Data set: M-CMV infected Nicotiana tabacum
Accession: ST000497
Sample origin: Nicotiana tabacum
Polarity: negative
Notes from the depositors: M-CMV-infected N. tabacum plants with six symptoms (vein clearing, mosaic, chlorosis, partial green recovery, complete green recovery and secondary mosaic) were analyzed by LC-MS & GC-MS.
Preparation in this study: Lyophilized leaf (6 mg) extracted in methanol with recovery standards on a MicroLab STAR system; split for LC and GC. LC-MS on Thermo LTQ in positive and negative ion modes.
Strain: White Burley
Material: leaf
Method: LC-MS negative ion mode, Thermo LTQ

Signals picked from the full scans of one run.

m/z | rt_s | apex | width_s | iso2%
594.8 | 197 | 4.4e2 | 11 | -
296.3 | 197 | 4.3e2 | 7 | -
426.7 | 197 | 4.3e2 | 9 | -
423.1 | 197 | 9.4e2 | 4 | -
527.2 | 197 | 6.1e2 | 3 | -
643.1 | 197 | 5.6e2 | 3 | -
730.4 | 197 | 5.2e2 | 5 | -
508.9 | 197 | 4.8e2 | 3 | -
424.2 | 197 | 4.6e2 | 4 | -
696.5 | 197 | 4.5e2 | 10 | -
687.3 | 198 | 5.1e2 | 12 | -
402.3 | 198 | 4.6e2 | 4 | -
372.2 | 198 | 4.4e2 | 15 | -
437.1 | 198 | 4.4e2 | 10 | -
475.2 | 198 | 7.2e2 | 4 | -
317.2 | 198 | 5.8e2 | 10 | -
521.1 | 199 | 1.6e3 | 3 | -
415.2 | 199 | 1.2e3 | 4 | -
429.1 | 199 | 9.6e2 | 3 | -
582.6 | 199 | 5.3e2 | 6 | -
479.3 | 199 | 5.0e2 | 13 | -
333.1 | 199 | 4.8e2 | 5 | -
836.6 | 199 | 4.5e2 | 6 | -
672.0 | 199 | 4.5e2 | 3 | -
565.2 | 199 | 4.2e2 | 16 | -
837.3 | 199 | 2.1e3 | 2 | -
250.9 | 199 | 1.7e3 | 3 | -
803.1 | 199 | 1.3e3 | 2 | -
323.2 | 199 | 7.7e2 | 4 | -
442.5 | 199 | 4.8e2 | 4 | -
286.2 | 199 | 4.3e2 | 10 | -
378.3 | 200 | 4.9e2 | 6 | -
528.1 | 200 | 4.9e2 | 5 | -
647.1 | 200 | 4.8e2 | 5 | -
476.3 | 200 | 4.3e2 | 5 | -
215.0 | 201 | 1.0e3 | 4 | -
577.4 | 201 | 9.5e2 | 3 | -
618.4 | 201 | 8.9e2 | 3 | -
698.3 | 201 | 8.5e2 | 4 | -
720.5 | 201 | 6.1e2 | 3 | -
258.7 | 201 | 5.7e2 | 4 | -
700.3 | 201 | 5.6e2 | 4 | -
417.3 | 201 | 2.9e3 | 3 | 25
593.8 | 201 | 6.2e2 | 2 | -
663.6 | 201 | 4.8e2 | 3 | -
403.0 | 201 | 4.4e2 | 17 | -
265.1 | 202 | 1.1e3 | 3 | -
602.4 | 202 | 8.9e2 | 2 | -
577.7 | 202 | 6.2e2 | 9 | -
441.4 | 202 | 5.5e2 | 7 | -
851.3 | 202 | 5.5e2 | 5 | -
196.2 | 202 | 4.6e2 | 13 | -
366.3 | 202 | 4.5e2 | 13 | -
352.1 | 202 | 4.1e2 | 8 | -
197.1 | 202 | 1.6e3 | 5 | -
272.2 | 202 | 6.7e2 | 10 | -
359.0 | 202 | 5.5e2 | 6 | -
322.1 | 202 | 5.1e2 | 3 | -
457.2 | 202 | 4.8e2 | 7 | -
400.2 | 202 | 4.3e2 | 5 | -
420.5 | 202 | 4.3e2 | 3 | -
524.3 | 202 | 4.1e2 | 13 | -
431.1 | 203 | 1.3e3 | 3 | -
430.3 | 203 | 5.0e2 | 11 | -
385.1 | 203 | 4.7e2 | 10 | -
620.5 | 203 | 4.5e2 | 11 | -
254.4 | 203 | 2.1e3 | 29 | -
442.2 | 203 | 4.5e2 | 3 | -
607.9 | 203 | 4.4e2 | 4 | -
240.0 | 204 | 2.2e3 | 3 | -
236.4 | 204 | 9.5e2 | 9 | -
615.0 | 204 | 5.3e2 | 6 | -
825.3 | 204 | 5.2e2 | 3 | -
300.2 | 204 | 1.3e3 | 4 | -
386.2 | 204 | 4.6e2 | 9 | -
360.7 | 204 | 4.3e2 | 3 | -
296.3 | 204 | 4.2e2 | 5 | -
463.2 | 205 | 4.1e2 | 5 | -
819.3 | 205 | 6.9e2 | 2 | -
278.3 | 205 | 5.7e2 | 7 | -
684.6 | 205 | 4.7e2 | 5 | -
531.0 | 205 | 4.5e2 | 4 | -
291.1 | 205 | 4.3e2 | 17 | -
743.4 | 205 | 4.3e2 | 5 | -
571.4 | 205 | 4.2e2 | 4 | -
243.0 | 206 | 3.4e3 | 3 | -
244.9 | 206 | 3.1e3 | 3 | -
921.1 | 206 | 1.6e3 | 2 | -
328.6 | 206 | 7.5e2 | 4 | -
422.4 | 206 | 7.4e2 | 3 | -
314.5 | 206 | 6.7e2 | 4 | -
517.3 | 206 | 5.9e2 | 7 | -
439.2 | 206 | 5.9e2 | 8 | -
569.0 | 206 | 5.8e2 | 8 | -
317.7 | 206 | 4.9e2 | 4 | -
334.2 | 206 | 4.5e2 | 5 | -
382.9 | 206 | 4.4e2 | 15 | -
518.5 | 206 | 4.3e2 | 3 | -
554.3 | 206 | 4.2e2 | 5 | -
595.4 | 206 | 4.1e2 | 6 | -
449.2 | 206 | 3.7e3 | 3 | 15
504.1 | 206 | 9.8e2 | 2 | -
569.3 | 206 | 9.1e2 | 3 | -
505.0 | 206 | 6.0e2 | 3 | -
480.5 | 206 | 5.4e2 | 6 | -
350.5 | 206 | 4.9e2 | 5 | -
645.2 | 206 | 4.7e2 | 24 | -
348.2 | 206 | 4.3e2 | 3 | -
837.3 | 207 | 2.1e3 | 3 | 29
343.3 | 207 | 1.9e3 | 8 | -
410.4 | 207 | 1.1e3 | 3 | -
450.2 | 207 | 1.1e3 | 3 | -
501.2 | 207 | 5.5e2 | 7 | -
476.6 | 207 | 5.4e2 | 4 | -
392.7 | 207 | 5.1e2 | 8 | -
334.9 | 207 | 4.7e2 | 7 | -
221.0 | 207 | 1.5e3 | 2 | -
317.1 | 207 | 1.2e3 | 3 | -
456.2 | 207 | 1.1e3 | 2 | -
538.9 | 207 | 1.1e3 | 2 | -
422.8 | 207 | 6.4e2 | 6 | -
516.8 | 207 | 6.3e2 | 5 | -
402.1 | 207 | 5.6e2 | 16 | -
258.2 | 207 | 4.7e2 | 11 | -
395.1 | 207 | 4.5e2 | 20 | -
523.3 | 207 | 4.4e2 | 7 | -
190.2 | 208 | 6.4e2 | 24 | -
592.8 | 208 | 5.3e2 | 8 | -
558.2 | 208 | 5.1e2 | 4 | -
597.3 | 208 | 4.4e2 | 5 | -
337.1 | 208 | 4.4e2 | 13 | -
587.1 | 208 | 4.4e2 | 15 | -
427.1 | 208 | 4.2e2 | 11 | -
252.0 | 208 | 2.5e3 | 3 | -
457.4 | 208 | 9.6e2 | 4 | -
714.8 | 208 | 4.9e2 | 7 | -
803.3 | 208 | 4.7e2 | 6 | -
677.7 | 208 | 4.2e2 | 9 | -
570.9 | 208 | 4.2e2 | 4 | -
141.1 | 209 | 1.4e3 | 99 | -
160.3 | 209 | 1.1e3 | 6 | -
357.0 | 209 | 7.8e2 | 27 | -
514.2 | 209 | 6.6e2 | 5 | -
433.1 | 209 | 6.0e2 | 8 | -
365.1 | 209 | 4.7e2 | 20 | -
447.4 | 209 | 4.1e2 | 11 | -
372.5 | 209 | 6.0e2 | 5 | -
760.1 | 209 | 5.5e2 | 3 | -
428.3 | 209 | 5.2e2 | 9 | -
426.2 | 209 | 5.0e2 | 4 | -
420.3 | 209 | 4.5e2 | 3 | -
474.3 | 209 | 4.4e2 | 6 | -
519.0 | 210 | 2.5e3 | 4 | -
311.2 | 210 | 8.7e2 | 3 | -
266.4 | 210 | 6.0e2 | 8 | -
658.8 | 210 | 4.5e2 | 8 | -
361.0 | 210 | 4.2e2 | 11 | -
465.3 | 210 | 4.1e2 | 15 | -
484.1 | 210 | 3.7e3 | 2 | -
486.2 | 210 | 1.6e3 | 3 | 28
601.2 | 210 | 8.6e2 | 3 | -
355.2 | 210 | 7.5e2 | 5 | -
354.2 | 210 | 4.8e2 | 11 | -
624.9 | 211 | 1.3e3 | 2 | -
666.3 | 211 | 6.5e2 | 2 | -
366.1 | 211 | 5.0e2 | 5 | -
458.4 | 211 | 4.9e2 | 6 | -
684.4 | 211 | 4.7e2 | 8 | -
333.3 | 211 | 4.5e2 | 6 | -
517.3 | 211 | 2.5e3 | 3 | -
549.3 | 211 | 1.8e3 | 4 | -
625.3 | 211 | 1.7e3 | 3 | -
647.1 | 211 | 1.7e3 | 2 | 16
154.1 | 211 | 1.4e3 | 5 | -
442.3 | 211 | 1.2e3 | 3 | -
272.6 | 211 | 7.6e2 | 4 | -
579.0 | 211 | 5.9e2 | 5 | -
359.1 | 211 | 4.8e2 | 6 | -
685.4 | 211 | 4.8e2 | 5 | -
393.3 | 211 | 4.4e2 | 5 | -
378.0 | 212 | 5.5e2 | 9 | -
328.3 | 212 | 5.3e2 | 10 | -
534.6 | 212 | 5.2e2 | 10 | -
577.0 | 212 | 5.0e2 | 13 | -
335.1 | 212 | 4.3e2 | 4 | -
238.4 | 213 | 1.0e3 | 5 | -
386.1 | 213 | 4.5e2 | 7 | -
350.2 | 213 | 4.2e2 | 5 | -
314.2 | 213 | 6.1e2 | 10 | -
350.5 | 213 | 4.7e2 | 8 | -
372.0 | 213 | 4.5e2 | 5 | -
241.0 | 214 | 2.0e3 | 4 | -
282.6 | 214 | 9.1e2 | 3 | -
362.9 | 214 | 5.0e2 | 12 | -
399.3 | 214 | 4.8e2 | 14 | -
292.2 | 214 | 4.7e2 | 6 | -
577.3 | 214 | 4.5e2 | 5 | -
216.1 | 214 | 4.1e2 | 16 | -
671.3 | 214 | 8.1e2 | 3 | -
435.2 | 214 | 7.0e2 | 4 | -
521.1 | 214 | 6.5e2 | 6 | -
369.1 | 214 | 4.7e2 | 9 | -
169.1 | 215 | 1.3e3 | 72 | -
286.1 | 215 | 9.0e2 | 3 | -
286.9 | 215 | 5.5e2 | 4 | -
405.0 | 215 | 5.2e2 | 6 | -
268.0 | 215 | 4.7e2 | 9 | -
431.3 | 215 | 2.2e3 | 3 | -
490.5 | 215 | 7.6e2 | 6 | -
507.4 | 215 | 6.3e2 | 3 | -
382.3 | 215 | 6.3e2 | 3 | -
477.1 | 215 | 4.5e2 | 23 | -
615.4 | 215 | 4.4e2 | 17 | -
428.1 | 215 | 4.3e2 | 4 | -
654.2 | 215 | 4.2e2 | 11 | -
539.1 | 215 | 4.1e2 | 4 | -
299.2 | 216 | 2.6e3 | 2 | -
623.3 | 216 | 1.4e3 | 2 | -
239.0 | 216 | 1.2e3 | 25 | -
608.5 | 216 | 1.2e3 | 3 | -
424.2 | 216 | 7.6e2 | 4 | -
370.2 | 216 | 4.3e2 | 6 | -
417.9 | 216 | 4.2e2 | 12 | -
422.2 | 216 | 1.1e3 | 4 | -
236.9 | 216 | 9.9e2 | 5 | -
983.3 | 216 | 6.7e2 | 7 | -
535.3 | 216 | 5.9e2 | 8 | -
440.3 | 216 | 4.8e2 | 5 | -
472.2 | 216 | 4.3e2 | 9 | -
372.5 | 217 | 9.2e2 | 3 | -
272.2 | 217 | 5.3e2 | 3 | -
304.2 | 217 | 4.9e2 | 5 | -
687.8 | 217 | 4.6e2 | 5 | -
471.1 | 217 | 4.5e2 | 6 | -
338.3 | 217 | 5.6e2 | 16 | -
596.2 | 217 | 5.2e2 | 10 | -
374.3 | 217 | 4.5e2 | 14 | -
475.3 | 217 | 4.4e2 | 14 | -
789.4 | 217 | 4.3e2 | 4 | -
367.1 | 218 | 5.5e2 | 15 | -
852.5 | 218 | 5.2e2 | 4 | -
492.5 | 218 | 4.9e2 | 8 | -
456.9 | 218 | 4.2e2 | 4 | -
228.2 | 218 | 1.9e3 | 3 | -
215.1 | 218 | 1.1e3 | 6 | -
178.2 | 218 | 8.1e2 | 9 | -
600.9 | 218 | 8.0e2 | 5 | -
331.1 | 218 | 7.5e2 | 11 | -
400.3 | 218 | 6.6e2 | 9 | -
479.1 | 218 | 6.1e2 | 5 | -
553.4 | 218 | 5.7e2 | 7 | -
330.1 | 218 | 4.9e2 | 10 | -
397.1 | 218 | 4.5e2 | 5 | -
458.0 | 218 | 4.2e2 | 6 | -
332.2 | 218 | 4.2e2 | 8 | -
410.5 | 218 | 4.1e2 | 5 | -
341.2 | 219 | 2.1e3 | 3 | -
542.8 | 219 | 8.1e2 | 10 | -
206.3 | 219 | 8.0e2 | 8 | -
404.3 | 219 | 5.1e2 | 9 | -
84.1 | 219 | 5.1e2 | 18 | -
556.9 | 219 | 5.0e2 | 5 | -
632.3 | 219 | 4.3e2 | 9 | -
865.1 | 219 | 9.7e2 | 3 | -
443.3 | 219 | 9.2e2 | 5 | -
444.4 | 219 | 7.6e2 | 4 | -
445.4 | 219 | 6.6e2 | 5 | -
886.5 | 219 | 5.7e2 | 5 | -
884.1 | 219 | 5.7e2 | 5 | -
847.2 | 219 | 4.8e2 | 3 | -
902.8 | 219 | 4.8e2 | 8 | -
864.4 | 219 | 4.4e2 | 6 | -
470.8 | 219 | 4.2e2 | 12 | -
566.0 | 219 | 4.1e2 | 10 | -
698.4 | 220 | 3.2e3 | 3 | 17
742.3 | 220 | 1.0e3 | 5 | -
859.1 | 220 | 7.7e2 | 3 | -
856.5 | 220 | 7.5e2 | 4 | -
461.4 | 220 | 7.2e2 | 3 | -
764.3 | 220 | 5.6e2 | 4 | -
407.2 | 220 | 7.6e2 | 4 | -
353.1 | 220 | 5.7e2 | 15 | -
446.4 | 220 | 4.6e2 | 5 | -
221.0 | 221 | 3.0e3 | 3 | -
324.1 | 221 | 1.2e3 | 2 | -
499.3 | 221 | 1.1e3 | 2 | -
598.1 | 221 | 1.0e3 | 4 | -
720.4 | 221 | 7.2e2 | 3 | -
603.1 | 221 | 7.1e2 | 5 | -
507.2 | 221 | 4.9e2 | 7 | -
820.6 | 221 | 3.1e3 | 3 | -
851.3 | 221 | 1.1e3 | 2 | -
803.3 | 221 | 7.4e2 | 3 | -
679.5 | 221 | 4.6e2 | 12 | -
544.0 | 221 | 4.6e2 | 3 | -
805.2 | 221 | 4.5e2 | 4 | -
420.4 | 221 | 4.1e2 | 5 | -
604.9 | 221 | 4.1e2 | 4 | -
265.0 | 222 | 9.4e2 | 9 | -
348.7 | 222 | 5.5e2 | 5 | -
585.5 | 222 | 4.6e2 | 7 | -
449.2 | 222 | 1.4e3 | 4 | -
517.3 | 222 | 1.3e3 | 4 | -
565.1 | 222 | 7.8e2 | 3 | -
391.2 | 222 | 5.8e2 | 10 | -
399.0 | 222 | 5.7e2 | 10 | -
350.3 | 222 | 5.6e2 | 3 | -
252.2 | 222 | 4.5e2 | 22 | -
348.1 | 222 | 4.5e2 | 9 | -
873.4 | 222 | 4.1e2 | 3 | -
373.0 | 223 | 1.0e3 | 13 | -
564.7 | 223 | 9.3e2 | 4 | -
268.1 | 223 | 8.6e2 | 3 | -
548.5 | 223 | 5.9e2 | 4 | -
668.8 | 223 | 4.7e2 | 4 | -
492.0 | 223 | 4.2e2 | 3 | -
435.2 | 223 | 1.0e3 | 4 | -
317.9 | 223 | 5.8e2 | 6 | -
467.3 | 223 | 5.7e2 | 14 | -
510.4 | 223 | 4.8e2 | 5 | -
455.3 | 223 | 4.2e2 | 8 | -
463.3 | 224 | 1.3e3 | 3 | -
339.2 | 224 | 1.1e3 | 3 | -
891.1 | 224 | 6.3e2 | 3 | -
661.3 | 224 | 5.0e2 | 18 | -
402.0 | 224 | 4.8e2 | 4 | -
275.1 | 224 | 4.5e2 | 11 | -
377.0 | 224 | 4.4e2 | 18 | -
749.5 | 224 | 4.1e2 | 5 | -
425.2 | 224 | 7.4e2 | 6 | -
316.9 | 224 | 7.2e2 | 4 | -
364.7 | 224 | 5.7e2 | 7 | -
381.1 | 224 | 5.0e2 | 6 | -
456.8 | 224 | 4.3e2 | 3 | -
405.0 | 225 | 7.0e2 | 5 | -
429.3 | 225 | 6.3e2 | 5 | -
594.6 | 225 | 5.7e2 | 4 | -
312.3 | 225 | 4.3e2 | 15 | -
465.5 | 225 | 4.2e2 | 3 | -
688.9 | 225 | 4.2e2 | 5 | -
321.2 | 225 | 2.7e3 | 3 | -
253.1 | 225 | 2.3e3 | 3 | -
334.7 | 225 | 8.1e2 | 5 | -
224.1 | 225 | 6.1e2 | 5 | -
595.2 | 225 | 5.6e2 | 16 | -
625.5 | 225 | 5.2e2 | 5 | -
659.5 | 225 | 4.4e2 | 5 | -
286.7 | 225 | 4.4e2 | 15 | -
587.5 | 226 | 1.2e3 | 3 | -
272.9 | 226 | 1.0e3 | 7 | -
293.1 | 226 | 9.2e2 | 3 | -
437.2 | 226 | 7.0e2 | 6 | -
593.3 | 226 | 6.5e2 | 4 | -
368.1 | 226 | 4.9e2 | 7 | -
412.6 | 226 | 4.9e2 | 3 | -
478.6 | 226 | 4.8e2 | 6 | -
350.0 | 226 | 4.3e2 | 2 | -
414.9 | 226 | 4.3e2 | 5 | -
216.2 | 226 | 4.1e2 | 4 | -
580.3 | 226 | 4.1e2 | 10 | -
337.2 | 226 | 6.6e2 | 4 | -
938.2 | 226 | 6.0e2 | 3 | -
476.3 | 226 | 5.9e2 | 9 | -
317.3 | 226 | 5.5e2 | 6 | -
532.6 | 226 | 5.2e2 | 4 | -
330.6 | 226 | 4.8e2 | 4 | -
626.4 | 226 | 4.3e2 | 4 | -
575.3 | 226 | 4.3e2 | 3 | -
289.1 | 227 | 1.7e3 | 2 | -
601.2 | 227 | 7.5e2 | 2 | -
440.2 | 227 | 5.4e2 | 8 | -
385.1 | 227 | 5.3e2 | 12 | -
396.9 | 227 | 4.9e2 | 8 | -
648.9 | 227 | 4.2e2 | 5 | -
120.2 | 227 | 1.1e3 | 7 | -
313.1 | 227 | 1.0e3 | 8 | -
388.3 | 227 | 7.9e2 | 3 | -
579.2 | 227 | 5.4e2 | 8 | -
424.3 | 227 | 5.3e2 | 10 | -
396.3 | 227 | 5.1e2 | 3 | -
418.9 | 227 | 5.0e2 | 5 | -
291.1 | 227 | 4.9e2 | 12 | -
497.3 | 227 | 4.7e2 | 2 | -
473.1 | 227 | 4.1e2 | 4 | -
409.0 | 228 | 3.2e3 | 2 | -
461.3 | 228 | 1.7e3 | 2 | -
280.3 | 228 | 1.3e3 | 2 | -
415.4 | 228 | 1.3e3 | 3 | -
408.4 | 228 | 9.0e2 | 4 | -
410.3 | 228 | 7.7e2 | 4 | -
387.2 | 228 | 6.4e2 | 5 | -
140.1 | 228 | 5.9e2 | 25 | -
427.2 | 228 | 5.2e2 | 11 | -
428.3 | 228 | 5.1e2 | 7 | -
374.2 | 228 | 4.9e2 | 7 | -
430.6 | 228 | 4.6e2 | 16 | -
471.2 | 228 | 4.4e2 | 7 | -
306.5 | 228 | 4.4e2 | 6 | -
354.2 | 228 | 4.3e2 | 9 | -
202.1 | 228 | 4.1e2 | 17 | -
